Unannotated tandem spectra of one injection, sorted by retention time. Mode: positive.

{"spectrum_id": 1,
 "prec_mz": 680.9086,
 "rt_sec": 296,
 "mz": [355.263,373.273,356.267,465.250,374.274,624.875,651.891,623.407,466.246,557.233,642.363,447.246,632.895,643.376,448.240,428.783,337.257,437.781,159.122,614.393,182.128,375.288,651.159,410.747,410.263,270.135,275.123,506.236,521.242,355.222,651.205,277.005,641.150,137.046,357.270,586.196],
 "relInt": [100,34,25,14,10,9,8,8,7,7,7,6,6,6,6,5,5,5,4,4,4,4,4,4,4,4,4,4,4,4,4,4,4,3,3,3]}

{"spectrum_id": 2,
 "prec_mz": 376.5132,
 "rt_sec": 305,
 "mz": [356.266,255.205,109.100,210.137,136.122,274.192,330.921,151.009,288.875,314.883,145.103,171.129,320.909,101.052,250.976,344.659,278.967,338.249,161.130,183.070,189.152,214.168,273.916,107.084,108.087,199.152,312.921,206.962,343.334,210.100,260.172,299.114,239.184,154.004,313.098,320.241],
 "relInt": [100,29,20,17,17,16,16,14,12,12,11,11,11,10,10,10,10,10,10,10,10,10,10,9,9,9,9,9,9,8,8,8,8,8,8,8]}

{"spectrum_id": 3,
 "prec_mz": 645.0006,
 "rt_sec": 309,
 "mz": [304.912,131.001,489.845,437.161,293.126,402.947,246.910,584.217,229.953,381.188,548.844,320.888,458.859,589.149,90.973,549.976,572.696,210.052,230.926,435.859,604.257,370.919,381.993,399.975,629.298,534.988,296.879,504.484,539.617,298.906,301.022,534.261,622.529,623.055,469.216,597.132],
 "relInt": [100,94,92,89,83,79,77,72,70,70,70,68,64,64,62,62,62,60,60,60,57,53,53,53,53,51,49,49,49,47,45,45,45,45,43,43]}

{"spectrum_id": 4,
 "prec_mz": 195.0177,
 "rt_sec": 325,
 "mz": [135.043,107.050,155.085,91.053,136.043,122.084,141.135,121.079,167.060,154.074,174.971,150.892,173.062,149.048],
 "relInt": [100,27,7,6,6,6,5,5,5,4,4,3,3,3]}

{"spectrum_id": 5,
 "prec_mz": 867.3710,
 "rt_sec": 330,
 "mz": [453.167,454.174,455.172,456.185,155.085,226.948,273.081,452.191,83.059,453.254,515.829,606.961,322.903,252.197,336.955,602.717,642.033],
 "relInt": [100,23,15,6,3,3,3,3,3,2,2,2,2,2,2,2,2]}

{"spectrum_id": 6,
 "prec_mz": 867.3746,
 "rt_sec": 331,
 "mz": [453.166,454.171,455.166,437.184,721.941,226.955,438.842,158.959,453.239,517.926,499.015],
 "relInt": [100,33,13,3,3,2,2,2,2,2,2]}

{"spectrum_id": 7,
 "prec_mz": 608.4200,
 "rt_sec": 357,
 "mz": [357.280,358.283,449.257,431.250,467.272,450.262,339.269,412.274,468.266,421.281,394.263,359.285,403.267,432.257,221.152,413.232,215.180,175.146,403.775,247.172,451.263,163.149],
 "relInt": [100,26,24,18,12,7,7,5,4,3,3,3,3,3,2,2,2,2,2,2,2,2]}

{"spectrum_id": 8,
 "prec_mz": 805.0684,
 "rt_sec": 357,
 "mz": [415.282,416.286,433.293,357.279,434.296,608.420,417.289],
 "relInt": [100,23,17,4,4,3,2]}

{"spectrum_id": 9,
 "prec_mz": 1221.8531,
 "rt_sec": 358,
 "mz": [829.555,830.559,437.264,824.544,825.546,831.560,438.269,823.533,827.533,826.543],
 "relInt": [100,50,49,20,20,13,12,7,6,5]}

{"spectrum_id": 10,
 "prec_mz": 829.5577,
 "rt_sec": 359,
 "mz": [437.267,829.554,437.193,438.267,758.522,415.298,439.264,627.408,455.268,757.486,438.194,357.275,825.548,339.272,827.521,433.291,416.258,635.392,434.306,826.570,627.881,418.282,440.262,628.410,206.088,634.411,807.537,556.876,512.740,237.125,449.239,438.355,450.256,827.735,626.379,635.870],
 "relInt": [100,36,30,24,8,7,7,6,6,6,6,5,5,5,4,4,4,4,4,4,4,4,4,4,3,3,3,3,3,3,3,3,3,3,3,3]}

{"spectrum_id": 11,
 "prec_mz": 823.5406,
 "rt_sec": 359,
 "mz": [823.538,437.263,431.252,449.259,467.270,450.256,415.285,468.268,357.288,437.174,410.503,508.732,415.108,615.707,619.264,627.901,681.954,805.441,244.206,413.237,821.525,757.532,439.755,457.444,808.582,485.275,418.883,432.239,441.205,739.125,813.410,399.318,507.211,600.873,117.956,260.121],
 "relInt": [100,48,45,38,27,21,15,12,11,8,7,6,6,6,6,6,6,6,6,6,6,6,5,5,5,5,5,4,4,4,4,4,4,4,4,4]}

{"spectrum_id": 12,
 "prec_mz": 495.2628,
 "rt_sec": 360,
 "mz": [437.265,413.174,449.261,438.270,314.871,175.024,411.203,493.322,364.684,431.252,433.277,416.249,255.085,177.085,397.252,432.253,107.046,196.148,284.010,356.355,366.198,419.258,436.285,419.189,198.085,285.875],
 "relInt": [100,18,18,15,14,12,11,10,10,10,10,9,8,8,7,7,6,6,6,6,6,6,6,5,5,5]}

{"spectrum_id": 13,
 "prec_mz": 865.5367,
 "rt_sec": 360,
 "mz": [473.239,437.258,474.243,475.242,476.238,824.547,566.183,323.168,477.252,735.167,582.037,80.944,413.232,451.222,497.212,362.980,472.407,474.425,725.333,467.273,89.944,479.114,815.352,450.263,476.067,653.249,706.169,848.316,563.205,667.167,245.101,522.242,826.563,348.195,799.387,809.064],
 "relInt": [100,37,24,17,9,9,8,7,7,5,5,5,5,5,5,5,5,5,4,4,4,4,4,4,4,4,4,4,3,3,3,3,3,3,3,3]}

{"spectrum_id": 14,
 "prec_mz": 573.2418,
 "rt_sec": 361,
 "mz": [437.263,505.239,232.910,432.256,511.191,536.179,469.185,571.251,262.914,487.237,150.062,249.920,140.972,181.089,419.246,254.067,439.273,529.253,260.855,533.216,400.253,455.276,436.209,527.156,449.263,249.170,495.161,507.227,498.750,450.268,468.267,537.158,252.126],
 "relInt": [100,12,11,10,10,9,9,9,8,8,8,8,7,7,7,7,7,7,6,6,6,6,6,6,6,5,5,5,5,5,4,4,4]}

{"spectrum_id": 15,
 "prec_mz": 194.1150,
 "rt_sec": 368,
 "mz": [135.045,107.048,194.118,98.060,107.930,137.068,118.942,136.048,115.056,135.116],
 "relInt": [100,50,26,12,9,9,8,8,6,5]}

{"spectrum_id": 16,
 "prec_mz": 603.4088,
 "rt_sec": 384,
 "mz": [603.405,200.954,128.961,600.513,377.154,227.129,261.139,373.895,243.154,210.193,194.934,158.965,208.980,531.973,563.117,276.835,394.887,404.699,475.999,600.975,588.362,284.847,397.240,265.095],
 "relInt": [100,11,10,9,9,8,7,7,7,6,6,6,5,5,5,5,5,5,5,5,4,4,4,4]}

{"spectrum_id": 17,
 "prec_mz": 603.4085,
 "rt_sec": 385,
 "mz": [603.409,224.162,373.181,128.950,90.972,165.101,140.010,360.329,370.904,293.217,511.295,192.919,350.896,561.332,426.951,561.262,222.905,245.986,587.274,491.954,588.092,184.891],
 "relInt": [100,13,10,9,8,8,7,7,7,7,7,6,6,6,6,6,5,5,5,4,4,4]}

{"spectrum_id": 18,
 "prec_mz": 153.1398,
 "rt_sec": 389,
 "mz": [153.139,96.081,98.083,125.113,125.088,110.056,108.081,95.058,111.087],
 "relInt": [100,17,15,12,11,10,8,6,5]}

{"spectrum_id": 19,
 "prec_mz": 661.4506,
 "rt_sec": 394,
 "mz": [661.450,336.123,347.789,315.184,90.974,200.955,226.955,328.251,322.918,374.907,252.876,388.844,391.235,528.963,438.212,478.210,569.997,167.102,272.968,226.881,415.777,455.182,121.099,553.162,532.995,521.282,659.423,515.373,485.871],
 "relInt": [100,8,7,6,5,5,5,5,5,5,5,5,4,4,4,4,4,4,4,4,4,4,4,4,4,3,3,3,3]}

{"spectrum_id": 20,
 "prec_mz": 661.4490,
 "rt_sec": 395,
 "mz": [661.451,200.940,369.201,325.162,612.596,205.072,411.978,324.178,136.061,208.979,133.068,194.105,359.255,557.377,318.077,363.131,496.246,392.230,188.924,414.769,464.756,356.057,390.957,128.955,162.063,254.126,264.932,352.834,507.220,346.782,421.198,439.185,294.938,367.240,619.386,263.275],
 "relInt": [100,7,6,5,5,5,5,4,4,4,4,4,4,4,4,4,4,4,4,4,4,4,4,3,3,3,3,3,3,3,3,3,3,3,3,3]}

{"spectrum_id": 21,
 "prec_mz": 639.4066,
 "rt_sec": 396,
 "mz": [639.407,227.877,91.053,554.707,200.953,226.955,446.210,596.988,297.283,554.873,184.071,311.298,165.049,596.957,431.974,272.060,289.175,435.182,555.303,177.090,265.031,295.914,334.859,369.896,442.236,470.113,436.887,437.185,603.421,264.936,509.852,510.857,509.237],
 "relInt": [100,5,5,5,5,5,5,4,4,4,4,4,4,4,4,3,3,3,3,3,3,3,3,3,3,3,2,2,2,2,2,2,2]}

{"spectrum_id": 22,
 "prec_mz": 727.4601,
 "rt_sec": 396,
 "mz": [727.458,226.950,249.113,421.216,256.982,320.866,425.883,153.125,348.988,477.229,589.134,264.917,514.311,317.110,631.977,174.957,452.897,725.568,318.870,288.161,587.862,383.976,724.451,290.860,361.228,636.362,184.887,495.207,200.948,378.999,252.878,642.808,586.277,240.855,682.843,310.915],
 "relInt": [100,10,8,8,8,7,7,7,7,7,6,6,6,6,6,6,6,5,5,5,5,5,5,5,5,5,4,4,4,4,4,4,4,4,4,4]}

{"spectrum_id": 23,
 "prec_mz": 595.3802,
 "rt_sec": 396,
 "mz": [595.385,252.878,90.977,184.887,419.036,181.084,478.240,261.118,158.961,238.142,524.172,254.900,277.057,312.298,562.869,253.882,593.368,232.920,258.136,256.904,534.297,577.064,471.153,577.091,593.428,401.132,250.136,345.240,509.279,556.878,558.355,592.406,475.232,593.166,265.106,235.877],
 "relInt": [100,11,8,7,6,5,5,4,4,4,3,3,3,3,3,3,3,3,3,3,3,3,3,3,3,3,3,3,3,2,2,2,2,2,2,2]}

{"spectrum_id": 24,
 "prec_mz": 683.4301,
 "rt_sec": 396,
 "mz": [683.436,90.976,254.930,303.172,365.114,294.867,290.182,242.948,562.359,344.875,352.913,569.367,483.240,303.820,367.084,236.157,216.947,352.956,489.016,184.979,232.103,346.789,630.316,266.280,329.205,500.750,419.979,480.197,429.081,437.261,309.109,606.383],
 "relInt": [100,9,7,7,6,6,6,5,5,5,5,4,4,4,4,4,4,4,4,4,4,4,4,3,3,3,3,3,3,3,3,2]}

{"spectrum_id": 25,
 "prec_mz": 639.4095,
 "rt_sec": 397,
 "mz": [639.408,158.960,155.146,200.956,553.293,370.272,535.303,409.159,408.206,263.237,420.853,228.949,232.909,90.977,302.149,398.279,320.859,633.173,359.179,369.317,491.313,297.240,295.864,637.118,637.354,423.019,368.865,506.270,437.152,438.262,467.893],
 "relInt": [100,7,6,6,4,4,4,4,4,3,3,3,3,3,3,3,3,3,3,3,3,3,3,3,3,3,2,2,2,2,2]}

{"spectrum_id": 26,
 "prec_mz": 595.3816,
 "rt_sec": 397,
 "mz": [595.383,184.889,320.862,200.950,582.642,479.202,99.041,576.850,124.998,197.778,305.206,245.132,313.272,333.242,480.779,518.302,325.124,362.850,90.975,395.161,100.876,313.325,326.904,345.230,593.481,284.840,392.952,322.854,592.573,158.965,342.251,308.835,534.306,574.393,271.149,153.089],
 "relInt": [100,21,12,7,6,5,5,4,4,4,4,4,4,4,4,4,4,4,3,3,3,3,3,3,3,3,3,3,3,3,3,3,3,2,2,2]}

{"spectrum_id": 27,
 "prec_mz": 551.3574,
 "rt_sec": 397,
 "mz": [551.355,419.501,437.268,238.937,279.909,172.073,385.189,185.082,510.956,148.068,466.235,494.004,345.237,413.972,286.109,302.863,431.227,90.973,112.049,184.886,171.061,465.239,547.364,413.148,409.208,489.240,225.134,327.836,127.034,481.306,439.271,352.826,517.233,491.331],
 "relInt": [100,10,10,7,7,6,6,6,6,6,6,6,5,5,5,5,5,5,5,5,5,5,5,4,4,4,4,4,4,4,3,3,3,3]}

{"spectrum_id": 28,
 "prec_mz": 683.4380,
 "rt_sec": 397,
 "mz": [683.434,226.952,140.956,626.993,437.187,560.104,119.083,248.201,102.130,600.123,429.384,155.064,345.174,462.894,132.987,318.862,611.357,295.868,346.268,413.173,413.225,478.210,582.301,249.181,422.289,589.411,459.977,528.169,619.427,171.078,184.886,335.091,544.011,227.179,360.025],
 "relInt": [100,11,8,8,7,6,6,6,6,6,6,6,6,5,5,5,5,5,5,5,5,5,5,5,5,5,5,5,5,4,4,4,4,4,3]}

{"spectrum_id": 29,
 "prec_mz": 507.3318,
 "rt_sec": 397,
 "mz": [507.327,252.879,188.072,218.030,130.025,242.850,168.935,421.225,136.058,186.890,313.212,411.093,505.409,121.026,279.155,437.266,111.036,408.163,505.303,128.952,347.256],
 "relInt": [100,10,8,8,7,6,6,6,6,6,6,6,6,5,5,5,5,5,5,4,4]}

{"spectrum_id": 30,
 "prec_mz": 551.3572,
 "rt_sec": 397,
 "mz": [551.354,437.268,269.221,184.891,345.147,199.096,390.207,260.129,548.497,447.019,298.347,128.951,273.107,549.397,226.947,253.037,549.702,270.244,329.133,530.488,211.035,204.059,345.200,491.341,318.177,131.049,170.102,548.363,171.058,333.215,482.934,505.254,185.885,128.044,283.913,219.077],
 "relInt": [100,15,8,7,7,6,6,5,5,5,5,4,4,4,4,4,4,4,4,4,4,4,4,4,4,3,3,3,3,3,3,3,3,3,3,3]}

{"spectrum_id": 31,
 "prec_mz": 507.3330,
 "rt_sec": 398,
 "mz": [507.328,184.887,142.057,438.272,284.830,505.737,200.103,294.080,186.902,285.843,346.793,277.138,435.207,193.080,453.262,504.237,471.322,132.989,158.963,264.923,361.271,391.244,252.875,378.213,256.263,276.096,348.789,278.156,344.803,374.106,128.958,373.227,283.116,424.139],
 "relInt": [100,10,9,7,7,7,7,6,6,6,6,6,6,6,5,5,5,5,5,5,5,5,4,4,4,4,4,4,4,4,4,4,3,3]}

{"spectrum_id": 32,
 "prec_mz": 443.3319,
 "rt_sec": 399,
 "mz": [443.333,128.954,95.084,247.121,403.318,127.038,193.049,333.213,144.096,304.974,211.059,216.176,441.281,377.240,266.970,123.041,230.252,240.856,184.203,441.329],
 "relInt": [100,17,9,7,7,7,7,7,7,7,6,6,6,6,6,5,5,5,4,4]}

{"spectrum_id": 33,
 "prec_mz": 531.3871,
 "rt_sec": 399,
 "mz": [531.385,90.976,188.988,346.793,339.164,473.297,171.074,329.200,226.948,491.314,528.355,362.863,259.054,484.264,329.051,464.993,226.877,465.244],
 "relInt": [100,13,7,7,7,6,6,6,5,5,5,5,5,5,4,4,3,3]}

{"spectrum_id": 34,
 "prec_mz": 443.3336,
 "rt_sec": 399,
 "mz": [443.333,441.285,207.038,315.208,343.217,282.294,171.073,123.042,282.268,123.078,184.980,305.097,231.251,189.016,211.986,308.135,207.100,202.217,221.046,375.287,224.882,375.103,184.887,441.223,440.320],
 "relInt": [100,8,7,6,6,6,6,5,5,5,5,5,5,5,5,5,5,4,4,4,4,4,4,3,3]}

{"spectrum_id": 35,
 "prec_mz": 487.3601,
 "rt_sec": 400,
 "mz": [487.360,228.232,283.260,312.308,485.480,122.063,89.061,485.346,255.244,150.132,285.092,421.194,284.266,425.150,128.955,311.305,200.196,184.888,373.153,82.946,182.897,216.921,90.979,200.246,213.090,308.186,150.933,290.903,286.272,379.175,400.229,387.104,429.312,285.300,472.345,229.238],
 "relInt": [100,15,7,6,5,4,4,4,3,3,3,3,3,3,3,3,3,3,3,2,2,2,2,2,2,2,2,2,2,2,2,2,2,2,2,1]}

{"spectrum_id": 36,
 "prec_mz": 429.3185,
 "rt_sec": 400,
 "mz": [429.321,90.977,158.963,226.951,427.301,288.129,182.896,324.325,414.306,343.217,358.207,267.214,424.942,192.177,427.408,311.291],
 "relInt": [100,45,44,15,10,7,5,5,5,4,4,4,4,4,4,3]}

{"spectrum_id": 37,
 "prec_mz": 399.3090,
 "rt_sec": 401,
 "mz": [399.311,83.059,150.056,83.089,337.218,287.104,230.284,397.186,247.240,344.068,356.279,311.298,343.222,396.817,395.151],
 "relInt": [100,9,9,7,6,6,5,5,4,4,4,4,4,4,3]}

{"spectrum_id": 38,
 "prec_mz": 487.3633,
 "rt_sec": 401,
 "mz": [487.361,255.233,216.921,229.237,283.270,90.977,228.230,485.474,397.431,485.332,85.101,321.124,187.106,86.093,278.269,130.923,284.267,485.529,178.089,441.270,184.893,317.194,226.957,342.230,200.202,358.177,102.086,207.106,484.473,311.305],
 "relInt": [100,6,6,6,6,5,5,4,4,4,3,3,3,3,3,3,3,3,2,2,2,2,2,2,2,2,2,2,2,1]}

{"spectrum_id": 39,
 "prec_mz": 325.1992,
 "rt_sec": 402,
 "mz": [325.200,269.145,90.977,186.881,219.050,197.054,81.069,93.069,158.019,277.096,225.102,252.084,157.044,195.172],
 "relInt": [100,15,14,10,9,8,7,7,7,7,7,6,6,4]}

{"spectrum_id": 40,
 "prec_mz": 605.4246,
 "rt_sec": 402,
 "mz": [605.425,200.952,264.923,148.985,505.245,291.155,506.217,226.954,325.192,129.963,123.038,335.027,205.195,336.922,168.077,603.366,354.073,427.163,158.968,376.889,184.880,265.118],
 "relInt": [100,25,8,6,5,4,4,4,4,4,4,4,4,4,3,3,3,3,2,2,2,2]}

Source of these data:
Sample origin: Cutibacterium acnes
Acquired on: maXis
Study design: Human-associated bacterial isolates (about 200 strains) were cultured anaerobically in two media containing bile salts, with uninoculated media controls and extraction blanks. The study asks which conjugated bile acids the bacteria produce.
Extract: methanol
Method: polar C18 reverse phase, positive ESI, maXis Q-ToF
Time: 72 h anaerobic incubation
Medium: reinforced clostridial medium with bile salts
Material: bacterial culture
Strain: Propionibacterium acnes HL045PA1
Title: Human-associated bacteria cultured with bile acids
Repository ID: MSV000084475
